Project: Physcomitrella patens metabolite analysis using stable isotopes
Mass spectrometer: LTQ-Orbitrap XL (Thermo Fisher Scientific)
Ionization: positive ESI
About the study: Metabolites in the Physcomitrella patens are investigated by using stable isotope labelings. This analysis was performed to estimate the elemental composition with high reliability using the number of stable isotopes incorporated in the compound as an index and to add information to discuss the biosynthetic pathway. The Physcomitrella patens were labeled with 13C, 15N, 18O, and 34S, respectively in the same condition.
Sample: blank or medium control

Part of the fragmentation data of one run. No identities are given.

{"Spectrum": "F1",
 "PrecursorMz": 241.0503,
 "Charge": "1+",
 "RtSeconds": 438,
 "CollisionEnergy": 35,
 "peaks": [[226.941,9],[225.903,3],[224.981,8],[223.011,100],[208.999,19],[196.175,4]]}

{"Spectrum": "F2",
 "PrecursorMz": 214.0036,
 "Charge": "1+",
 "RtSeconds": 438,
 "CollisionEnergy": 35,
 "peaks": [[197.177,5],[196.106,6],[172.980,100],[157.996,26]]}

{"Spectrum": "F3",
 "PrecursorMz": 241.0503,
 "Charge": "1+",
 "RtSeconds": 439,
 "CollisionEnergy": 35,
 "peaks": [[226.985,6],[225.960,3],[225.052,10],[223.104,100],[209.042,25],[200.040,5],[196.157,3]]}

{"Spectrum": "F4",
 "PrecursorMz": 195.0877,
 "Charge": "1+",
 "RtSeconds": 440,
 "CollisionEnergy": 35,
 "peaks": [[179.218,4],[178.098,29],[173.064,4],[168.146,3],[166.129,4],[163.984,19],[154.919,56],[139.086,100],[138.147,38]]}

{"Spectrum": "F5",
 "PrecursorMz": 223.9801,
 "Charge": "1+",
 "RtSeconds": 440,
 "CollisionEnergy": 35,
 "peaks": [[210.018,3],[208.059,67],[207.034,10],[205.907,100],[192.114,6],[183.096,34]]}

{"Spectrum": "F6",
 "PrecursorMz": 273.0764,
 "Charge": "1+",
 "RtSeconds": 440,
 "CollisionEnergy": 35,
 "peaks": [[258.926,8],[258.283,5],[257.000,4],[256.078,13],[254.958,100],[253.081,4],[249.949,4],[240.871,83],[231.898,23],[213.211,3],[200.925,5]]}

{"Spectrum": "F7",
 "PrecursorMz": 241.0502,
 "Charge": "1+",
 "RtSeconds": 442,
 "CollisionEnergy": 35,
 "peaks": [[227.057,5],[225.108,6],[223.004,100],[209.055,23]]}

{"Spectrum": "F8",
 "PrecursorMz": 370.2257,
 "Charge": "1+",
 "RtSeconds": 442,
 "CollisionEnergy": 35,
 "peaks": [[361.880,21],[355.011,53],[354.056,23],[353.228,26],[351.933,63],[329.931,16],[328.896,100],[327.956,38],[327.124,18],[325.093,44],[306.948,31],[278.067,17],[268.124,18],[254.130,21]]}

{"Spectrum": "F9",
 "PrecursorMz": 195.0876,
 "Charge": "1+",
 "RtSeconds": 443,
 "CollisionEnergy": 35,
 "peaks": [[178.018,28],[166.053,4],[163.999,22],[154.894,70],[151.985,5],[151.131,5],[139.119,100],[138.151,40]]}

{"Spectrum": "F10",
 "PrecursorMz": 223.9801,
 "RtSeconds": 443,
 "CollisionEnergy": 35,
 "peaks": [[210.091,3],[208.062,71],[205.930,100],[200.980,5],[192.093,6],[183.039,48]]}

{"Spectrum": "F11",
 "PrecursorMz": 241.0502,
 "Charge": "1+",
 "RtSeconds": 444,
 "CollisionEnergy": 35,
 "peaks": [[227.029,6],[225.041,7],[222.984,100],[209.101,24],[199.978,4]]}

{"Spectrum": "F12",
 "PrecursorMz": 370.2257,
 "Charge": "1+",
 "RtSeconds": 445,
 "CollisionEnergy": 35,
 "peaks": [[354.837,47],[352.881,20],[352.026,80],[346.844,15],[338.225,13],[328.972,100],[327.963,10],[326.957,12],[325.087,42],[297.917,10],[295.865,10],[278.170,22],[249.018,11],[239.979,11]]}

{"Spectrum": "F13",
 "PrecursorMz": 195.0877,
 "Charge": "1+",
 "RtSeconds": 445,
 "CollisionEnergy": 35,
 "peaks": [[179.139,5],[178.026,23],[172.959,6],[164.077,15],[154.992,61],[139.095,100],[138.047,38],[109.945,4]]}

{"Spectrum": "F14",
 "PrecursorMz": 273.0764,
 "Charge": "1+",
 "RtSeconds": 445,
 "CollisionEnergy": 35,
 "peaks": [[259.202,4],[256.012,10],[254.956,100],[252.935,3],[246.048,4],[245.182,3],[240.937,61],[240.156,6],[232.041,16],[231.041,5],[228.194,5],[214.248,4]]}

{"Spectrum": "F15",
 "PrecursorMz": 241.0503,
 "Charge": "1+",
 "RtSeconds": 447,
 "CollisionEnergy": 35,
 "peaks": [[226.995,5],[225.175,7],[223.049,100],[209.065,25],[205.163,3],[196.224,3]]}

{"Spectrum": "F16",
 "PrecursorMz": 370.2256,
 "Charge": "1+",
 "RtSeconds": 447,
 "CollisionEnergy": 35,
 "peaks": [[355.033,47],[352.984,31],[351.973,70],[346.880,11],[343.213,8],[337.821,18],[329.093,100],[325.033,49],[323.894,66],[311.347,12],[310.668,26],[279.841,12],[261.139,14],[130.153,8]]}

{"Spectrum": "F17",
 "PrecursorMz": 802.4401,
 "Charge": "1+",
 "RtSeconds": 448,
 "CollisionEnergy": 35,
 "peaks": [[784.425,100],[756.626,36],[734.003,72]]}

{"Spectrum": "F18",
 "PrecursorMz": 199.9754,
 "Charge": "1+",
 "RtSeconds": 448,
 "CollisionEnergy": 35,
 "peaks": [[176.906,5],[159.003,100]]}

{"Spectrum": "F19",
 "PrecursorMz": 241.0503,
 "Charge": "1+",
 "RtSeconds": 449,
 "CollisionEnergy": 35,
 "peaks": [[227.017,5],[226.009,4],[224.965,9],[223.044,100],[209.028,25],[195.230,3]]}

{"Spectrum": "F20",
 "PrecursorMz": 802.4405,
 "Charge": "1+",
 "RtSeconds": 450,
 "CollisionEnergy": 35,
 "peaks": [[787.276,100],[766.716,64]]}

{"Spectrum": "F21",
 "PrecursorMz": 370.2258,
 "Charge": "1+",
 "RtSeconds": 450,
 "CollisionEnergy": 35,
 "peaks": [[354.988,26],[353.036,24],[351.882,98],[351.020,18],[349.154,21],[328.900,100],[327.819,19],[327.081,39],[325.015,24],[307.007,31],[297.823,18],[296.234,19],[280.248,16],[184.169,21]]}

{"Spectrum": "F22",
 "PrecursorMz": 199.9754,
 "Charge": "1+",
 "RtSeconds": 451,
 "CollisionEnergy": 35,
 "peaks": [[176.858,6],[158.950,100],[74.079,11]]}

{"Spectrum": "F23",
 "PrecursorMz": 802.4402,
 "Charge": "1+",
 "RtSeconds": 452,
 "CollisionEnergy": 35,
 "peaks": [[765.774,100],[726.446,98],[607.486,25]]}

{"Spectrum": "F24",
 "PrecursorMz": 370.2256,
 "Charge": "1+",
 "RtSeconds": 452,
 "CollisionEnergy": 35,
 "peaks": [[355.228,73],[352.864,100],[351.804,77],[343.843,21],[338.101,47],[329.000,74],[328.201,50],[324.835,29],[323.912,72],[311.299,24],[307.245,33],[276.985,16],[263.954,20],[227.028,16]]}

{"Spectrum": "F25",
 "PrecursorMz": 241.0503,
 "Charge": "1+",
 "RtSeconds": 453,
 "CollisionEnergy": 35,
 "peaks": [[241.051,12],[227.033,6],[226.071,3],[225.061,7],[222.992,100],[209.063,26],[205.079,3],[199.946,4]]}

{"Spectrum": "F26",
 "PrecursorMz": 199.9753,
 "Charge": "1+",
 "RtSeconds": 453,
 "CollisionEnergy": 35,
 "peaks": [[176.844,6],[159.044,100],[74.072,8]]}

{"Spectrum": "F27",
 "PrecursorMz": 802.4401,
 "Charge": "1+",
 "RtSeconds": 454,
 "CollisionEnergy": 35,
 "peaks": [[748.672,18],[714.817,35],[627.833,100]]}

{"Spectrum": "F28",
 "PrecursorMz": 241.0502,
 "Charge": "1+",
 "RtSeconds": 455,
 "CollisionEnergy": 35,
 "peaks": [[226.944,5],[225.076,6],[223.011,100],[209.085,25],[199.869,6],[195.160,3]]}

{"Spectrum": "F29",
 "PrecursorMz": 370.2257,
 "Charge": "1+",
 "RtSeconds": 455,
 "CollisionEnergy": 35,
 "peaks": [[355.917,17],[354.934,64],[353.894,23],[352.993,31],[351.706,40],[346.814,14],[343.165,15],[328.737,100],[327.157,9],[325.112,55],[324.053,24],[311.953,19],[254.022,10],[176.989,15]]}

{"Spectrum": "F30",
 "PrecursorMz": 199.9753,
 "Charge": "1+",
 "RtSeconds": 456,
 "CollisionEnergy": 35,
 "peaks": [[176.870,5],[158.972,100]]}

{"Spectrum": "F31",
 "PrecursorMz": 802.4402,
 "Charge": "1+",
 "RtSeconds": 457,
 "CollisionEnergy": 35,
 "peaks": [[784.755,60],[784.118,100],[676.393,56],[597.689,64]]}

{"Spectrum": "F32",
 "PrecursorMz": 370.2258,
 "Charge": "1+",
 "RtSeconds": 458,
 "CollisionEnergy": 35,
 "peaks": [[356.009,21],[355.046,61],[353.974,13],[352.995,71],[351.849,73],[346.677,29],[343.070,13],[329.872,17],[328.810,100],[327.229,58],[325.148,44],[324.354,35],[297.956,12],[277.861,26]]}

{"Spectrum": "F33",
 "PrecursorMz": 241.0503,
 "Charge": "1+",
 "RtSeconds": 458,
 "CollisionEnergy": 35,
 "peaks": [[226.857,5],[226.018,3],[225.095,10],[223.058,100],[208.979,24],[204.988,3],[200.073,4],[196.168,3]]}

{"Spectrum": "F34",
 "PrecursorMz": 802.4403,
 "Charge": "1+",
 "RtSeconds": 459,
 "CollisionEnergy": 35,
 "peaks": [[767.829,54],[766.430,100],[761.253,23],[756.428,52]]}

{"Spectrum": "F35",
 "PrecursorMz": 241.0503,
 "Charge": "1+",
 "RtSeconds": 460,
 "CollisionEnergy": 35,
 "peaks": [[227.020,3],[225.999,5],[224.913,6],[223.000,100],[209.063,19],[195.057,3]]}

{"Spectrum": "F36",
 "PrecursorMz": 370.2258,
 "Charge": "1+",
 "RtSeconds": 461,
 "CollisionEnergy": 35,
 "peaks": [[356.020,12],[355.012,42],[353.901,13],[352.919,39],[352.054,92],[346.667,20],[329.001,100],[327.341,16],[326.663,19],[325.064,53],[323.965,12],[311.271,26],[278.184,26],[240.066,19]]}

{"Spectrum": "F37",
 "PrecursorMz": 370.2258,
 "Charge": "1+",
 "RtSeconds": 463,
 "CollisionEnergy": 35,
 "peaks": [[356.029,20],[354.974,48],[352.919,25],[351.980,100],[348.680,20],[346.410,16],[329.764,11],[328.957,77],[328.166,13],[327.254,15],[325.097,41],[324.004,24],[298.076,11],[278.017,12]]}

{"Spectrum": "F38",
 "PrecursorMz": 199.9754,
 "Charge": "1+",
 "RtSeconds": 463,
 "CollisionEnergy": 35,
 "peaks": [[176.908,5],[158.949,100],[74.055,6]]}

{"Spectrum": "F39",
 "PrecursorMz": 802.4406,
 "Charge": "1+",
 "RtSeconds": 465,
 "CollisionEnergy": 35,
 "peaks": [[764.399,43],[760.074,62],[747.964,100],[716.642,63]]}

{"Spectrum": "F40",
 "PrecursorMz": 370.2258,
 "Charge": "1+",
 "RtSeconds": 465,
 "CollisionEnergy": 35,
 "peaks": [[359.372,13],[354.967,52],[352.932,34],[351.978,63],[339.228,11],[338.242,17],[329.124,100],[326.856,40],[324.224,32],[311.237,22],[307.111,12],[295.900,9],[293.026,9],[278.042,22]]}

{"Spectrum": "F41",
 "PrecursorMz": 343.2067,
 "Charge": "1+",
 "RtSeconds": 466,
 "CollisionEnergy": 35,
 "peaks": [[328.868,15],[328.037,20],[327.164,19],[325.991,6],[325.032,100],[311.121,8],[306.990,6],[302.202,28],[298.157,12],[283.152,6],[280.238,6],[262.152,7],[258.952,6],[253.859,5]]}

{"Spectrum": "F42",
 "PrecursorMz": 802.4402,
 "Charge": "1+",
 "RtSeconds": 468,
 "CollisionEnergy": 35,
 "peaks": [[783.517,100]]}

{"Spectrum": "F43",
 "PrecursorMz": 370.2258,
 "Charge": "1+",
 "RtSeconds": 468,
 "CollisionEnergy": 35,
 "peaks": [[367.860,10],[355.894,31],[354.957,59],[352.983,39],[351.773,100],[346.903,13],[338.133,17],[329.038,87],[328.115,37],[327.111,43],[325.103,29],[324.223,34],[277.978,20],[262.175,17]]}

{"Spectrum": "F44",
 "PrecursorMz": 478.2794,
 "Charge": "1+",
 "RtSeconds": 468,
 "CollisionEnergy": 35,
 "peaks": [[463.283,48],[462.336,46],[460.934,44],[459.938,100],[454.481,30],[442.769,31],[436.711,83],[434.977,16],[431.945,51],[424.176,38],[417.484,18],[371.090,19],[332.211,16],[329.064,15]]}

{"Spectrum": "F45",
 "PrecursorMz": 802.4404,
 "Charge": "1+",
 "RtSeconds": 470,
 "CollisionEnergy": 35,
 "peaks": [[793.832,100],[766.413,7],[756.578,49],[630.562,73]]}

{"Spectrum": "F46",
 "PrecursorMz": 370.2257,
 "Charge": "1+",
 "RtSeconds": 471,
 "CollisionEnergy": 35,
 "peaks": [[355.922,18],[355.005,57],[353.038,29],[351.930,100],[329.125,96],[328.394,63],[326.927,40],[325.247,35],[323.857,39],[311.322,11],[309.897,16],[306.962,13],[295.856,16],[278.122,14]]}

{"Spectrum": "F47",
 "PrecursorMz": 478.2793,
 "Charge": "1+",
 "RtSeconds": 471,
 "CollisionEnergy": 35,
 "peaks": [[463.149,31],[459.796,62],[455.416,11],[450.950,20],[437.921,16],[436.834,100],[433.712,37],[432.711,37],[431.799,13],[425.105,12],[418.056,9],[397.887,12],[374.869,16],[243.010,20]]}

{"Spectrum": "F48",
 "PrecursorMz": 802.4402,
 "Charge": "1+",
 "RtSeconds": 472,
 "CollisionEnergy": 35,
 "peaks": [[786.662,78],[782.617,100],[640.349,44],[624.082,73]]}

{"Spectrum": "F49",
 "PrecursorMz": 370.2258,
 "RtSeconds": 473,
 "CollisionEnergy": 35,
 "peaks": [[355.672,23],[354.678,24],[353.078,25],[351.960,39],[351.338,6],[329.928,9],[328.950,100],[326.967,20],[325.127,23],[323.767,9],[310.116,5],[277.921,8],[263.965,5],[181.962,6]]}

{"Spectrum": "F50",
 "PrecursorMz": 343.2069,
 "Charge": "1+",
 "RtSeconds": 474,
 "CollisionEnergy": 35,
 "peaks": [[328.943,3],[327.901,10],[327.137,8],[326.176,6],[325.097,100],[319.847,8],[311.221,11],[310.114,4],[307.172,4],[301.860,34],[297.954,9],[296.951,10],[280.290,3],[230.912,3]]}

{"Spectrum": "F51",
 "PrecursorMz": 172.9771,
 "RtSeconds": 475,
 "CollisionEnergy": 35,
 "peaks": [[154.995,27],[153.963,6],[144.030,6],[142.986,93],[142.168,14],[132.960,4],[132.005,100],[131.076,16],[129.083,8],[128.047,8],[126.988,92],[115.048,4],[113.968,4],[89.080,32]]}

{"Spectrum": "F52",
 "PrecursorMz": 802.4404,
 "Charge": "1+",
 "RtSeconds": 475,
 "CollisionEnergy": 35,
 "peaks": [[784.086,100],[747.670,45],[727.244,47],[676.782,80]]}

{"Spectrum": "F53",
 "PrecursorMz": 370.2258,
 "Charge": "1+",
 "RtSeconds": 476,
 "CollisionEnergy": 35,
 "peaks": [[355.001,33],[353.000,14],[351.921,66],[348.909,9],[345.814,9],[328.845,100],[327.266,16],[325.075,24],[324.265,7],[310.301,12],[298.133,9],[283.247,7],[282.334,7],[195.075,7]]}

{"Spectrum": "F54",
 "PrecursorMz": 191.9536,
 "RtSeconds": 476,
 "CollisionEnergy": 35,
 "peaks": [[177.039,100],[151.111,3]]}

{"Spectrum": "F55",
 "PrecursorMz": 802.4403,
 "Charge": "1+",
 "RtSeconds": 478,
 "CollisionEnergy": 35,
 "peaks": [[783.364,15],[779.624,57],[758.124,41],[756.426,25],[743.564,100],[677.135,36],[666.400,16],[625.295,48],[563.806,55]]}

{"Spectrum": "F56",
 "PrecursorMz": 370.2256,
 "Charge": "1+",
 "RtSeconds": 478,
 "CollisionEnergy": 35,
 "peaks": [[360.973,9],[354.833,32],[351.881,69],[346.675,10],[343.175,7],[334.001,9],[328.853,100],[327.027,18],[325.045,57],[310.085,9],[307.049,11],[281.204,8],[278.034,9],[258.324,9]]}

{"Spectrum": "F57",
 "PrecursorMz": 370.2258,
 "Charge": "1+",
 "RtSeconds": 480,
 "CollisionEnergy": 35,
 "peaks": [[355.103,100],[353.087,26],[351.910,22],[350.946,17],[329.929,24],[328.963,38],[327.808,89],[325.154,18],[324.149,11],[259.065,35],[240.994,19],[147.119,36],[129.108,28],[111.090,10]]}

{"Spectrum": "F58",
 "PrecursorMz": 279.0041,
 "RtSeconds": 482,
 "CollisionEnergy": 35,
 "peaks": [[263.988,3],[261.913,4],[260.956,18],[260.121,6],[238.953,9],[237.924,100],[236.777,12],[235.145,4],[204.895,38],[167.044,7],[149.072,14]]}

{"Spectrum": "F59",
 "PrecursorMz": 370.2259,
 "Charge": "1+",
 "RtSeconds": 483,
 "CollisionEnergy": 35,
 "peaks": [[355.773,21],[354.905,36],[352.997,40],[351.996,26],[346.858,9],[329.935,6],[328.975,100],[327.143,46],[325.066,66],[324.116,29],[312.110,15],[310.109,6],[277.973,9],[277.289,5]]}

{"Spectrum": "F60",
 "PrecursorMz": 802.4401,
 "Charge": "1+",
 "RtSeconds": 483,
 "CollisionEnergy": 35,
 "peaks": [[782.846,76],[760.830,57],[756.571,60],[755.516,100],[722.823,91],[703.749,29],[673.896,35],[282.104,56]]}

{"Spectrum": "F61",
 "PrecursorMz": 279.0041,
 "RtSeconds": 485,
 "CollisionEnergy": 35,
 "peaks": [[260.923,18],[260.101,5],[255.020,3],[239.007,10],[237.837,100],[235.142,4],[205.027,28],[167.106,4],[149.120,10]]}

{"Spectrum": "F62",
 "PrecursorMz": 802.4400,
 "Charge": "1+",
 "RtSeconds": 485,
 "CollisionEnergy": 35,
 "peaks": [[761.748,100],[714.641,89],[676.930,91],[540.841,12]]}

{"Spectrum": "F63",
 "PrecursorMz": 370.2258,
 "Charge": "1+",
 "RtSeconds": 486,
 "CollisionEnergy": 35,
 "peaks": [[361.160,11],[354.868,25],[353.237,19],[351.771,38],[347.039,14],[328.939,100],[327.142,33],[325.124,56],[324.033,35],[311.233,13],[310.101,10],[290.092,11],[227.015,8],[187.102,17]]}

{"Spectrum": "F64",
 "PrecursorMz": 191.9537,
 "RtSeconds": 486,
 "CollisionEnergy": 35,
 "peaks": [[177.055,100]]}

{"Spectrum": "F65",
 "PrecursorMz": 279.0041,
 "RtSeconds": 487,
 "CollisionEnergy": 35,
 "peaks": [[260.890,19],[259.990,5],[238.878,8],[237.795,100],[204.941,26],[167.130,5],[149.111,9]]}

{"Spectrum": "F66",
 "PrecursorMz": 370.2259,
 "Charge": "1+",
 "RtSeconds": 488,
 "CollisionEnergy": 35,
 "peaks": [[355.886,11],[354.887,31],[353.101,24],[352.004,41],[347.262,12],[346.302,5],[342.961,6],[334.790,5],[334.039,5],[328.859,100],[327.116,24],[325.253,37],[324.115,14],[277.960,16]]}

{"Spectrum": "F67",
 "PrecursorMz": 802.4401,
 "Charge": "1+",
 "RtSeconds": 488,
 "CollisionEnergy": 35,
 "peaks": [[786.564,47],[783.662,23],[767.747,94],[766.476,100],[672.823,32]]}

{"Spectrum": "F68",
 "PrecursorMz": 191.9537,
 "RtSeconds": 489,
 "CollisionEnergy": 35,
 "peaks": [[176.991,100]]}

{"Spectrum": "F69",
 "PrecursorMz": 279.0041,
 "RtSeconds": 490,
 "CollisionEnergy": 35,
 "peaks": [[263.942,3],[261.895,4],[261.039,15],[255.720,9],[238.924,9],[237.890,100],[236.803,13],[235.166,5],[221.133,4],[205.973,3],[204.867,36],[167.100,5],[149.121,12]]}

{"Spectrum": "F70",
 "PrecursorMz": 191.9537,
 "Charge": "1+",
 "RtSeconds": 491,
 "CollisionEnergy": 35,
 "peaks": [[176.954,100]]}

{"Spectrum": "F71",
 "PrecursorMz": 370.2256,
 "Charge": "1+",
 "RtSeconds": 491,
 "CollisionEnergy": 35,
 "peaks": [[356.042,9],[354.900,56],[353.092,39],[351.910,83],[346.803,15],[329.114,100],[328.389,19],[327.137,24],[325.243,33],[324.032,28],[311.299,22],[277.781,21],[257.124,11],[227.005,9]]}

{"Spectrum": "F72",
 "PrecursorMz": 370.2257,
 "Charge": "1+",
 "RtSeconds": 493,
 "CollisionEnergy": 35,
 "peaks": [[355.169,100],[353.107,30],[352.120,29],[351.100,11],[329.936,27],[328.969,39],[327.926,76],[325.021,20],[323.908,10],[322.846,10],[259.111,56],[240.726,20],[147.158,23],[129.069,31]]}

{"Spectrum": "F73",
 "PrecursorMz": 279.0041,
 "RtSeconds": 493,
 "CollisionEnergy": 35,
 "peaks": [[263.065,3],[260.842,25],[255.810,10],[237.833,100],[236.875,8],[234.925,6],[223.176,4],[221.115,4],[205.007,53],[204.178,5],[201.070,7],[193.156,5],[167.161,6],[149.175,16]]}

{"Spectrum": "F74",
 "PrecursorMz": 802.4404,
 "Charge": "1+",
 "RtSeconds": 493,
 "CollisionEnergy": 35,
 "peaks": [[784.174,51],[765.652,33],[700.144,100],[676.095,12]]}

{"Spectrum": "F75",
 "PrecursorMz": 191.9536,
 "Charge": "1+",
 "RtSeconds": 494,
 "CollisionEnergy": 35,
 "peaks": [[176.974,100]]}

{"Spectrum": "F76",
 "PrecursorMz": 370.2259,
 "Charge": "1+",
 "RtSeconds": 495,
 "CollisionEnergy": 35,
 "peaks": [[355.106,100],[354.155,10],[353.012,24],[351.854,18],[350.749,10],[329.852,37],[328.930,49],[327.824,81],[325.045,20],[324.157,13],[259.078,41],[240.807,20],[147.088,21],[129.094,20]]}

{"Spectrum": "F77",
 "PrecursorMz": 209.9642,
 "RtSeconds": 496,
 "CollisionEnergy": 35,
 "peaks": [[194.009,38],[193.013,6],[191.900,100],[169.055,13]]}

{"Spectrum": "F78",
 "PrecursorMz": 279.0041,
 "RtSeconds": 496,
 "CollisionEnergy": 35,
 "peaks": [[264.024,4],[263.076,6],[260.895,23],[253.059,3],[251.168,3],[237.920,100],[235.111,11],[221.091,4],[204.871,79],[201.019,8],[193.100,6],[167.043,8],[149.108,26]]}

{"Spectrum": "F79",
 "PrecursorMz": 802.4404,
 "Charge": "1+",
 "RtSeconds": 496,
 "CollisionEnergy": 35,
 "peaks": [[508.151,100]]}

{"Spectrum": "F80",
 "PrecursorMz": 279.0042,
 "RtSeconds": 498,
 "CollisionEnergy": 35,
 "peaks": [[264.009,3],[260.931,19],[260.009,4],[238.956,8],[237.819,100],[235.106,4],[205.964,3],[204.875,38],[167.010,5],[149.145,13]]}

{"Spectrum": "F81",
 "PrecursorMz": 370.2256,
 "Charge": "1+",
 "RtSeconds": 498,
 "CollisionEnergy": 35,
 "peaks": [[355.084,15],[354.199,11],[353.131,23],[351.939,43],[346.810,12],[329.945,10],[328.914,100],[326.902,12],[325.132,23],[324.067,13],[310.120,5],[307.007,17],[278.211,4],[145.117,5]]}

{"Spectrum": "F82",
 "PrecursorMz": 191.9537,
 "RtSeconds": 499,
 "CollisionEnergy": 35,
 "peaks": [[176.936,100]]}

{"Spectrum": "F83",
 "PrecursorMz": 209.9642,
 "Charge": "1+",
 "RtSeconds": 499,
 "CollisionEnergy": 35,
 "peaks": [[194.034,46],[193.013,6],[191.924,100],[187.046,4],[168.937,14]]}

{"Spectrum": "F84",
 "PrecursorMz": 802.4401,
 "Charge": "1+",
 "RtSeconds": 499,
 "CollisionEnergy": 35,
 "peaks": [[774.423,100]]}

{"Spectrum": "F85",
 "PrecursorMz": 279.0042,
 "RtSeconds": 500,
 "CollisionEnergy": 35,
 "peaks": [[263.977,3],[260.904,24],[259.958,4],[254.895,4],[238.998,10],[237.890,100],[236.903,15],[235.135,5],[221.113,3],[204.925,40],[167.084,6],[149.147,14]]}

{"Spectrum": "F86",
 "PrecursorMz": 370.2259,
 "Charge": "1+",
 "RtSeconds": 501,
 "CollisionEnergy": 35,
 "peaks": [[355.829,7],[354.931,33],[352.717,21],[351.706,34],[346.749,9],[335.149,7],[329.936,10],[329.031,100],[327.999,19],[326.970,15],[325.169,30],[307.079,6],[294.291,10],[278.234,5]]}

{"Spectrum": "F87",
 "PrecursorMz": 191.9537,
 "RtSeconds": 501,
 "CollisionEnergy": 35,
 "peaks": [[176.964,100]]}

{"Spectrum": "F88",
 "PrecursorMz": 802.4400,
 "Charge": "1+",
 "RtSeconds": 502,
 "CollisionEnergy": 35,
 "peaks": [[783.323,100],[724.651,84],[666.410,51],[570.652,79]]}

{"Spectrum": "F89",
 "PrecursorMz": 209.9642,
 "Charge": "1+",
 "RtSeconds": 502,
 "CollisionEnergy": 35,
 "peaks": [[194.130,35],[193.001,5],[191.907,100],[186.865,3],[168.974,15]]}

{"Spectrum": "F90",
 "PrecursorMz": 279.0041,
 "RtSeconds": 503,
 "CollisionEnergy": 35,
 "peaks": [[260.907,18],[260.009,5],[238.893,9],[237.813,100],[235.092,3],[221.149,3],[204.905,34],[166.998,6],[149.081,11]]}

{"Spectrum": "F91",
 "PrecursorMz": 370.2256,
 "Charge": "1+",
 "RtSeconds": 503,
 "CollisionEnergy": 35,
 "peaks": [[355.918,14],[354.994,46],[354.017,10],[349.996,8],[342.352,4],[333.862,8],[328.968,100],[328.255,8],[327.234,55],[325.348,27],[314.114,3],[245.190,6],[202.140,4]]}
